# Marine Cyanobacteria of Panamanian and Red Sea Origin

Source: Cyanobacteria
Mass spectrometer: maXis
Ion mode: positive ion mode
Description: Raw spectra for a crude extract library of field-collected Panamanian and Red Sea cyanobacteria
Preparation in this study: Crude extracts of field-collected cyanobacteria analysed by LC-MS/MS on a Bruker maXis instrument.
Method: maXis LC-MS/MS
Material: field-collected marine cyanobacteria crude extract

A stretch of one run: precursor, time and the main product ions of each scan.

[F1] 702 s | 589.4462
Product m/z	RA
95.084	53
111.047	68
186.088	86
193.052	45
338.165	52
352.245	45
378.209	52
463.297	39
502.310	57
503.248	79
522.173	57
534.232	46
586.409	37
586.560	58
587.426	49
587.491	40
589.440	999

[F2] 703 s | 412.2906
Product m/z	RA
109.101	42
140.016	61
194.062	54
208.076	45
210.090	45
238.119	39
252.139	37
301.141	55
302.194	46
320.203	204
321.204	50
366.245	198
367.248	71
368.250	59
387.376	39
394.350	54
410.334	39
412.288	999

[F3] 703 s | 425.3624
Product m/z	RA
95.088	45
197.073	28
364.357	23
388.228	24
423.313	20
425.359	999

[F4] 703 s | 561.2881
Product m/z	RA
445.242	44
447.259	42
462.246	47
474.233	61
475.214	71
476.218	82
488.218	43
503.200	52
504.254	96
505.255	48
516.243	51
532.248	150
533.252	155
535.267	84
558.520	67
559.394	60
559.521	51
561.284	999

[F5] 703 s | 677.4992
Product m/z	RA
159.080	42
214.117	34
215.071	32
219.060	39
233.086	48
236.240	43
237.076	39
237.102	38
239.092	73
279.086	39
388.216	30
497.375	32
578.526	30
617.390	49
618.392	65
674.481	41
675.464	71
677.494	999

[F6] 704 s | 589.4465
Product m/z	RA
141.052	38
193.052	52
211.061	30
335.235	29
377.180	46
388.225	32
399.277	27
437.388	36
463.296	39
479.255	26
503.241	32
535.318	53
550.275	37
557.423	27
565.269	53
586.414	32
587.416	72
589.442	999

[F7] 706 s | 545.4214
Product m/z	RA
131.094	69
149.134	65
273.265	67
293.139	53
347.240	65
419.269	80
429.358	44
528.361	61
530.462	144
543.382	76
545.416	999

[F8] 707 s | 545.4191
Product m/z	RA
137.131	37
177.108	37
293.135	27
320.160	41
347.181	50
419.269	49
459.310	28
531.460	39
542.400	25
542.504	36
543.378	42
543.444	58
545.416	999

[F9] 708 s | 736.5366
Product m/z	RA
181.050	92
236.145	193
253.067	105
258.217	98
271.082	177
383.206	91
474.379	159
482.304	92
500.403	89
539.516	122
557.539	94
558.489	163
563.297	103
720.538	147
721.539	117
733.538	145
734.597	120
736.534	999

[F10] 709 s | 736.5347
Product m/z	RA
181.050	84
207.065	60
253.071	191
254.083	78
271.073	92
388.228	57
495.334	86
539.521	59
557.526	56
558.492	63
564.298	57
572.518	56
720.538	91
721.532	60
733.474	74
734.569	84
734.587	88
736.532	999

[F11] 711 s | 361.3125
Product m/z	RA
109.104	82
111.120	81
119.090	79
121.103	118
133.103	90
136.119	115
143.089	90
151.150	133
171.126	101
205.193	115
220.213	100
288.138	79
291.232	186
295.258	79
297.248	196
315.265	135
316.272	86
361.310	999

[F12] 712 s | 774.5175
Product m/z	RA
213.086	115
277.103	230
295.121	140
306.163	217
316.154	115
328.162	151
334.164	158
602.357	148
660.367	148
713.480	143
714.489	176
715.493	180
752.570	194
753.570	119
771.485	124
772.502	380
772.609	144
774.512	999

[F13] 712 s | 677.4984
Product m/z	RA
239.087	32
279.089	45
335.218	56
391.282	37
421.255	69
480.253	34
503.256	55
512.511	97
549.279	120
550.284	36
575.266	45
593.274	121
621.287	39
671.214	31
674.459	157
675.468	166
675.533	59
677.496	999

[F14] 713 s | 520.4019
Product m/z	RA
149.098	106
163.114	78
190.123	104
191.106	129
208.137	68
209.119	89
233.133	56
250.143	163
251.147	75
260.134	72
278.140	98
278.219	59
296.155	89
397.301	101
517.371	72
517.419	75
518.377	62
520.401	999

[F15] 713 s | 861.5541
Product m/z	RA
163.113	187
365.197	160
415.175	999
416.173	269
471.240	807
472.242	287
527.300	787
528.304	201
563.225	198
581.244	154
637.302	294
675.349	196
693.365	643
694.363	310
731.416	204
749.428	493
750.428	277
861.552	212

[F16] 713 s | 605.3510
Product m/z	RA
209.135	67
253.177	63
322.160	102
323.179	65
440.247	71
475.238	81
519.251	122
521.302	64
534.263	137
535.274	112
576.308	134
578.360	78
602.467	83
603.312	63
603.408	111
603.455	177
603.586	81
605.346	999

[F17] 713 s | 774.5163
Product m/z	RA
201.092	132
208.129	112
215.103	133
249.110	110
295.121	287
306.166	187
334.163	375
602.380	144
655.479	117
662.393	113
713.462	110
714.498	231
715.491	334
752.564	134
753.571	221
771.498	127
772.497	390
774.512	999

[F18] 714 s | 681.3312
Product m/z	RA
465.227	134
474.375	52
503.243	131
504.253	52
549.282	203
550.287	58
575.266	76
593.275	651
594.279	187
595.284	48
603.255	44
607.289	62
635.282	45
650.310	45
677.493	195
678.494	203
679.505	85
681.328	999

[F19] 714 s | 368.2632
Product m/z	RA
140.016	144
152.016	111
154.030	165
168.046	97
180.041	64
182.065	167
196.081	113
206.814	67
224.110	116
234.129	81
266.153	78
280.172	67
302.190	62
322.218	467
323.222	126
334.216	108
366.245	230
368.260	999

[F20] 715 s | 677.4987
Product m/z	RA
238.250	67
256.262	136
421.255	85
480.245	70
494.487	120
503.245	155
512.507	139
513.515	155
530.376	66
549.281	298
550.290	59
575.257	84
593.275	580
594.276	203
635.282	65
674.458	176
675.460	140
677.496	999

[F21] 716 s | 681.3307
Product m/z	RA
236.152	102
250.255	140
269.102	93
379.331	93
446.385	93
465.217	101
503.241	229
550.295	163
550.408	93
575.269	142
593.275	682
594.282	345
607.305	101
677.489	294
678.502	358
679.440	170
679.498	262
681.323	999

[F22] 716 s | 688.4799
Product m/z	RA
187.076	189
189.087	176
205.087	502
223.097	354
233.081	527
250.252	473
251.092	999
252.096	207
268.264	171
269.101	522
407.161	226
506.488	178
519.292	235
631.416	285
632.430	185
668.544	343
686.457	369
688.474	757

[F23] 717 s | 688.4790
Product m/z	RA
187.076	132
205.085	343
223.099	186
233.080	321
250.252	339
251.090	999
252.095	137
269.102	740
325.162	128
506.491	221
519.294	187
576.343	121
579.307	131
631.415	289
668.545	164
669.548	134
686.461	171
688.475	601

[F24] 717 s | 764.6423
Product m/z	RA
96.078	66
184.072	62
231.150	65
236.150	260
381.263	61
431.750	63
482.385	63
484.421	71
500.391	339
501.398	168
537.440	62
578.525	68
760.577	237
761.510	71
761.573	323
762.518	63
762.587	171
764.638	999

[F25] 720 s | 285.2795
Product m/z	RA
57.949	81
139.115	58
145.115	63
168.081	78
257.247	999
258.249	224
258.292	84
261.898	76
275.258	180
276.268	74
283.201	122
285.277	325

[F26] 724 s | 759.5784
Product m/z	RA
180.116	48
187.149	42
236.147	92
405.185	73
423.201	68
482.379	74
500.394	193
501.419	50
536.328	44
605.411	54
647.453	251
648.462	102
649.460	57
755.504	36
756.500	62
756.575	47
756.614	54
759.573	999

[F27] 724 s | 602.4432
Product m/z	RA
133.064	117
161.061	429
179.070	329
189.054	180
207.065	451
225.076	999
226.079	137
260.233	82
299.148	137
411.273	310
412.279	77
433.255	323
434.258	114
490.311	167
493.278	189
545.378	456
600.427	161
602.438	566

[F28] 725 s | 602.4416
Product m/z	RA
133.064	92
161.058	296
179.072	303
189.055	250
197.080	112
207.066	577
225.075	989
226.081	101
299.148	110
321.132	94
433.256	432
434.252	134
490.314	302
493.280	123
545.381	447
546.383	121
600.425	335
602.439	999

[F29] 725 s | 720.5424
Product m/z	RA
121.101	36
258.222	32
285.877	24
300.299	25
458.383	26
460.396	28
501.579	24
534.259	40
542.490	27
555.796	25
558.512	26
560.497	35
704.549	36
717.541	30
718.400	29
718.484	26
718.550	34
720.537	999

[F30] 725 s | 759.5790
Product m/z	RA
236.153	64
253.205	43
358.304	42
423.193	32
490.242	42
500.394	168
535.318	67
536.322	56
594.376	32
604.385	44
606.398	50
606.486	43
647.448	172
648.394	42
648.446	132
649.465	55
731.447	43
759.571	999

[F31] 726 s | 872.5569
Product m/z	RA
252.171	119
327.173	117
344.186	140
372.177	136
390.190	207
391.189	120
569.367	108
592.264	170
593.270	304
594.275	197
619.425	84
700.399	106
708.544	116
752.498	96
812.531	222
813.546	175
814.535	122
872.550	999

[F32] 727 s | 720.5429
Product m/z	RA
96.082	31
105.069	35
213.218	32
262.250	31
264.271	29
285.097	43
305.862	34
354.163	31
460.397	39
495.297	36
503.242	35
534.254	45
538.529	44
698.556	41
699.569	31
717.514	55
718.429	44
720.538	999

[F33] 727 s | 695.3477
Product m/z	RA
250.254	93
256.266	48
262.253	999
263.257	157
280.263	177
500.480	84
503.244	48
518.492	505
519.496	139
536.505	68
549.285	77
593.276	245
594.278	84
680.545	587
681.548	216
691.512	51
692.449	66
695.342	433

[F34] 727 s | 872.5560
Product m/z	RA
308.169	121
326.182	146
344.184	129
345.191	104
372.176	123
390.190	212
533.254	98
592.258	141
593.276	191
594.277	181
700.394	180
708.530	173
709.544	132
752.497	105
812.525	154
813.541	138
814.530	92
872.551	999

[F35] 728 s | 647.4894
Product m/z	RA
96.091	69
154.103	81
300.119	73
344.259	68
351.384	73
390.242	302
391.252	226
414.402	75
480.245	73
549.489	82
630.518	54
643.582	63
644.363	59
644.412	77
644.576	57
645.490	63
645.590	92
647.485	999

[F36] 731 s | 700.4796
Product m/z	RA
228.138	50
246.149	48
256.133	126
262.252	138
263.257	55
274.142	53
292.153	72
302.137	104
320.149	255
321.152	80
518.493	54
528.330	125
529.331	44
588.348	67
640.456	184
680.550	57
698.477	50
700.476	999

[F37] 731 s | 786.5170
Product m/z	RA
227.149	41
254.155	124
272.159	64
283.147	37
300.158	102
318.171	77
328.157	57
346.162	267
347.170	62
614.366	114
615.377	66
666.475	48
674.389	58
675.413	44
726.488	184
727.499	126
784.611	52
786.513	999

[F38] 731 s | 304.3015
Product m/z	RA
212.236	157
304.300	999

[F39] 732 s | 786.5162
Product m/z	RA
226.158	73
227.143	69
254.149	70
282.150	62
300.157	141
318.165	69
328.154	99
346.165	139
347.165	80
364.174	65
420.248	57
545.339	79
591.491	60
674.392	94
726.490	310
727.504	98
783.552	81
786.511	999

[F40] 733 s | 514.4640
Product m/z	RA
109.066	425
135.045	201
153.054	279
181.048	981
182.052	384
183.059	133
187.146	107
199.059	473
200.069	111
255.122	999
256.124	515
259.198	113
367.251	116
398.354	126
489.806	146
511.831	135
512.364	150
512.907	126

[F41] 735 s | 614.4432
Product m/z	RA
118.086	71
121.100	118
221.232	97
241.217	81
258.225	67
259.208	104
390.187	277
390.252	70
426.390	81
492.472	94
502.316	303
503.323	155
514.461	170
515.467	249
552.452	74
611.288	102
611.429	67
614.438	999

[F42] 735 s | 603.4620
Product m/z	RA
136.073	92
142.055	127
156.077	53
193.132	57
207.064	63
225.079	87
272.250	91
376.172	52
433.261	56
488.299	73
552.238	76
572.467	61
584.484	52
600.427	68
600.555	55
601.417	112
603.459	999

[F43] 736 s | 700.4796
Product m/z	RA
228.141	74
246.148	61
252.265	71
256.132	75
257.131	60
264.266	156
274.142	143
320.148	135
321.149	87
416.204	84
459.319	66
528.327	188
529.329	67
588.346	119
640.457	229
641.456	92
698.549	78
700.476	999

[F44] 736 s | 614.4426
Product m/z	RA
258.219	45
269.229	27
316.115	30
320.143	32
372.185	44
390.187	93
391.193	38
446.256	27
502.247	28
502.313	273
503.316	85
514.460	56
515.464	28
532.481	42
558.367	36
612.425	35
612.545	43
614.437	999

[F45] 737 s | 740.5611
Product m/z	RA
146.119	94
181.047	60
236.148	90
253.066	105
474.376	124
500.394	47
501.396	49
557.506	52
738.548	999
738.617	254

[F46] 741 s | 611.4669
Product m/z	RA
133.097	167
150.120	167
178.168	167
227.196	179
256.254	170
258.221	235
276.125	212
350.194	185
350.219	209
355.167	167
390.189	385
502.316	999
503.316	238
514.463	256
592.472	182
592.586	188
609.294	165
611.467	638

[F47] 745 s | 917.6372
Product m/z	RA
333.102	108
351.107	161
395.357	87
407.164	91
569.284	72
677.977	129
742.447	83
745.484	92
789.980	105
805.499	75
857.600	84
858.625	112
861.560	84
914.605	269
914.662	155
915.600	168
915.666	141
917.633	999

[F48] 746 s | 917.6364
Product m/z	RA
309.091	129
333.097	324
351.106	246
419.282	144
436.178	115
507.332	112
565.965	127
677.993	115
745.481	173
746.552	131
789.984	244
805.489	115
855.583	117
914.592	365
914.661	176
915.074	115
915.600	312
917.626	999

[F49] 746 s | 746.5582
Product m/z	RA
137.044	83
146.118	80
228.776	81
402.998	76
429.087	74
460.403	106
475.399	87
518.285	53
661.398	56
689.963	91
709.385	92
711.437	55
742.515	95
743.507	81
744.544	122
746.554	999

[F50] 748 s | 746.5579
Product m/z	RA
116.065	77
208.109	61
215.183	67
304.084	66
333.300	77
347.215	57
380.319	99
460.392	94
505.111	58
635.372	111
742.522	49
743.539	103
744.545	77
744.611	152
744.668	59
746.553	999

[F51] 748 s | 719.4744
Product m/z	RA
123.115	229
232.210	169
260.237	791
278.250	224
335.219	156
350.352	154
380.321	226
408.158	398
409.159	304
432.324	265
528.510	198
544.507	492
549.282	156
562.515	161
706.561	830
716.572	185
716.608	242
719.469	999

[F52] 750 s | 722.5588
Product m/z	RA
260.239	43
261.242	22
267.087	36
278.253	18
460.399	18
535.264	21
544.513	67
545.510	32
562.519	25
685.435	19
706.560	76
707.566	30
719.421	137
719.466	84
720.416	36
720.456	26
720.467	30
722.554	999

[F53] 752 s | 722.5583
Product m/z	RA
133.099	13
221.080	29
236.149	11
257.262	11
267.086	31
277.143	16
303.183	11
460.403	14
517.272	13
533.257	10
544.518	15
548.271	13
706.561	15
719.403	16
719.476	32
720.464	19
720.539	19
722.554	999

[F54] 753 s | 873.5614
Product m/z	RA
193.142	90
247.209	93
291.233	119
419.271	101
490.264	100
535.233	644
536.245	190
537.246	97
592.264	157
593.276	230
594.246	228
595.254	999
596.254	350
597.248	118
856.541	105
871.574	428
871.677	102
873.549	869

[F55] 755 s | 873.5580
Product m/z	RA
181.146	211
419.287	239
445.298	233
463.294	233
507.319	230
533.246	392
535.236	779
536.234	463
592.264	267
593.277	221
594.257	383
595.254	999
596.262	463
855.522	454
869.628	224
871.576	824
871.660	218
873.547	867

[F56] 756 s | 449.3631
Product m/z	RA
141.167	65
149.021	88
257.103	65
337.239	57
375.128	64
447.270	74
449.360	999

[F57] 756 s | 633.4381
Product m/z	RA
116.967	79
123.079	82
139.045	77
146.061	76
191.141	75
274.193	92
409.181	96
411.383	79
521.311	316
522.386	85
523.318	136
535.266	369
536.270	253
554.458	164
555.451	89
630.589	119
631.438	164
633.434	999

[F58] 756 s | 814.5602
Product m/z	RA
249.112	225
259.095	566
272.159	282
277.104	322
293.172	521
305.099	700
323.112	723
334.162	233
362.156	464
644.425	359
645.398	239
647.373	333
754.513	273
756.542	461
757.528	216
759.505	347
811.533	236
814.556	999

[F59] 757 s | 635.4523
Product m/z	RA
93.059	80
131.089	73
237.106	78
353.215	67
411.199	89
465.253	81
521.309	262
522.305	76
523.325	158
524.322	167
535.289	173
554.453	215
555.458	78
556.470	106
618.572	78
632.460	86
633.435	881
635.447	999

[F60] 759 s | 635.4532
Product m/z	RA
199.945	48
310.208	43
353.228	62
354.232	46
379.802	42
521.304	66
522.310	57
523.322	99
554.455	129
555.468	66
556.465	99
579.383	55
589.753	47
594.505	44
633.328	45
633.436	411
633.527	60
635.449	999

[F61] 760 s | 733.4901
Product m/z	RA
187.075	48
207.099	47
208.106	45
217.087	48
235.095	101
249.111	49
251.088	75
261.072	59
279.088	210
297.097	75
449.225	45
474.374	52
561.341	137
621.358	80
673.462	228
674.468	86
730.526	90
733.487	999

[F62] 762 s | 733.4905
Product m/z	RA
161.098	57
207.101	70
233.080	79
235.095	82
236.147	91
251.090	66
261.072	76
279.087	242
280.090	62
297.098	66
474.382	111
561.341	151
621.361	65
673.463	197
674.466	99
730.524	75
731.518	92
733.488	999

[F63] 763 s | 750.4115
Product m/z	RA
217.108	40
693.346	72
709.380	999
710.383	541
711.378	503
712.381	182
748.533	132

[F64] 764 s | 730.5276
Product m/z	RA
187.074	161
233.080	364
236.238	230
261.074	209
264.267	174
279.084	999
280.090	215
297.094	195
550.523	186
561.343	348
562.340	208
618.400	185
622.360	160
673.464	367
674.470	229
712.573	187
728.502	186
730.524	930

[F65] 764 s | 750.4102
Product m/z	RA
693.347	78
709.381	999
710.383	526
711.379	525
712.381	210
713.386	47
748.533	44

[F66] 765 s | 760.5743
Product m/z	RA
236.145	99
448.339	64
482.386	76
483.405	56
492.323	62
500.396	325
501.393	88
538.334	57
598.517	55
606.476	55
647.455	65
650.465	147
651.480	56
757.556	83
757.614	155
758.477	81
758.578	54
760.571	999

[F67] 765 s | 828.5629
Product m/z	RA
260.168	84
284.164	77
288.157	83
302.175	116
334.170	210
335.169	98
346.162	81
347.169	73
374.158	165
375.163	101
553.417	76
656.414	143
718.443	80
768.538	157
769.544	82
770.554	159
825.576	75
828.558	999

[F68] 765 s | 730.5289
Product m/z	RA
205.086	130
207.101	169
233.080	289
261.075	273
264.269	137
278.287	193
279.087	999
280.088	123
289.144	158
297.096	129
353.161	116
550.515	200
561.337	210
621.359	188
673.463	378
712.566	253
728.509	195
730.520	689

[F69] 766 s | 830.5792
Product m/z	RA
249.115	88
277.108	121
288.156	103
295.118	152
309.272	96
328.150	116
334.163	345
374.159	140
375.154	115
656.411	98
716.439	84
718.444	97
760.575	81
768.540	289
770.551	152
828.558	700
828.655	93
830.572	999

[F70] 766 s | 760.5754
Product m/z	RA
162.116	46
186.053	46
236.147	63
482.382	110
500.396	147
501.397	75
539.333	47
544.479	42
566.282	41
609.981	47
647.447	44
648.450	48
649.473	51
757.551	69
757.674	50
758.590	57
758.670	52
760.569	999

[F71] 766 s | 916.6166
Product m/z	RA
305.103	116
311.114	113
321.134	93
332.184	91
342.175	97
351.112	200
360.183	105
361.187	184
378.189	204
400.171	90
798.503	95
854.577	145
855.571	142
856.590	126
857.580	129
913.615	105
914.590	577
916.614	999

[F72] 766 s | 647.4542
Product m/z	RA
211.059	104
242.116	66
245.108	92
258.146	85
286.144	149
287.141	61
304.152	98
322.166	117
347.171	75
390.245	71
490.352	95
535.323	103
536.319	154
536.372	63
644.500	104
645.418	63
645.475	157
647.449	999

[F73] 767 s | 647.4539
Product m/z	RA
149.059	34
165.052	34
190.126	43
193.047	44
194.052	35
211.059	62
229.072	52
304.156	56
363.177	63
423.202	64
461.254	45
475.303	43
535.321	129
536.324	65
537.324	39
587.428	41
645.468	52
647.448	999

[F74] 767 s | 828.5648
Product m/z	RA
179.069	70
288.158	78
302.174	72
316.160	64
334.166	260
346.169	72
352.177	97
656.413	163
658.433	92
716.424	69
718.428	81
768.538	211
769.535	106
770.548	192
771.558	99
825.604	66
826.647	73
828.557	999
